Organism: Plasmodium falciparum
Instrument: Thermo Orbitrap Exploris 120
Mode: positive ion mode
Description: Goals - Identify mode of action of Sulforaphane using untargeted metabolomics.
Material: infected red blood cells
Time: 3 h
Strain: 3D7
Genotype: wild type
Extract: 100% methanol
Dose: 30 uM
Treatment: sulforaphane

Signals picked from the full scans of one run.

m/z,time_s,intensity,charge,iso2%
893.395,466,3.7e5,1,-
805.351,466,3.0e5,-,-
343.307,466,2.6e5,-,-
732.610,466,2.1e5,-,-
628.286,466,5.7e5,1,-
381.177,466,3.5e5,-,-
239.148,466,3.2e5,-,-
182.190,466,2.0e5,-,-
679.550,467,5.7e5,-,-
214.099,467,4.8e5,-,-
279.093,467,2.9e5,-,-
477.175,467,2.1e5,-,-
657.292,467,2.1e5,-,-
245.186,468,5.7e5,-,-
406.181,468,4.9e5,-,-
432.307,468,4.3e5,-,-
804.851,468,4.2e5,-,-
679.481,468,3.8e5,-,-
406.190,468,2.1e5,-,-
350.186,469,5.3e5,-,-
923.815,469,3.1e5,-,-
229.182,469,3.1e5,-,-
820.847,469,2.4e5,-,-
212.090,470,5.5e5,-,-
972.671,470,3.1e5,-,-
533.125,470,2.2e5,-,-
342.265,470,2.1e5,-,-
120.081,471,2.1e6,1,-
276.101,471,7.4e5,-,-
237.196,471,5.4e5,-,-
760.201,471,5.1e5,-,-
687.201,471,2.8e5,-,-
211.181,471,2.5e5,-,-
340.282,471,2.1e5,-,-
760.870,472,6.5e5,-,-
235.075,472,5.9e5,-,-
804.350,472,5.9e5,-,-
244.111,472,5.1e5,-,-
948.374,472,4.9e5,-,-
99.055,472,2.0e5,-,-
679.550,473,6.4e5,-,-
239.120,473,5.7e5,-,-
924.150,473,4.6e5,-,-
432.183,473,4.0e5,-,-
213.095,473,3.8e5,-,-
745.557,473,2.3e5,-,-
176.128,473,2.1e5,-,-
684.382,474,6.2e5,2,-
499.405,474,5.1e5,-,-
880.383,474,3.0e5,-,-
239.061,474,2.0e5,-,-
689.296,475,7.1e5,-,-
855.851,475,4.3e5,-,-
453.377,475,2.7e5,-,-
511.288,475,2.4e5,-,-
477.240,475,2.1e5,-,-
302.125,476,6.5e5,-,-
855.601,476,6.2e5,-,-
313.071,476,5.6e5,-,-
452.190,476,2.1e6,-,-
684.482,476,1.3e6,-,-
760.424,476,8.3e5,-,-
231.134,476,3.5e5,-,-
182.190,476,2.8e5,-,-
542.428,476,2.8e5,-,-
213.123,477,5.6e5,-,-
725.573,477,5.0e5,-,-
319.140,477,4.0e5,-,-
213.094,477,3.9e5,-,-
116.071,477,2.6e5,-,-
119.090,477,2.1e5,-,-
698.255,478,4.1e5,-,-
759.223,478,4.0e5,-,-
473.174,478,2.5e5,-,-
375.145,479,1.5e6,-,-
138.043,479,6.7e5,-,-
340.247,479,4.7e5,-,-
147.113,479,2.9e5,-,-
924.819,479,2.3e5,-,-
855.350,480,9.8e5,-,-
213.087,480,2.6e5,-,-
501.183,480,2.2e5,-,-
476.329,481,5.9e5,-,-
753.260,481,5.7e5,-,-
678.350,481,5.2e5,-,-
273.084,481,4.7e5,-,-
200.128,481,3.5e5,-,-
307.212,481,2.9e5,-,-
977.544,481,2.9e5,-,-
300.780,481,2.6e5,-,-
684.784,482,1.3e6,-,-
684.280,482,5.1e5,-,-
182.104,482,4.5e5,-,-
145.133,482,4.0e5,-,-
453.193,482,3.7e5,-,-
500.190,483,4.8e5,-,-
192.138,483,4.0e5,-,-
726.289,483,3.9e5,-,-
818.367,483,3.8e5,-,-
104.107,483,2.6e5,-,-
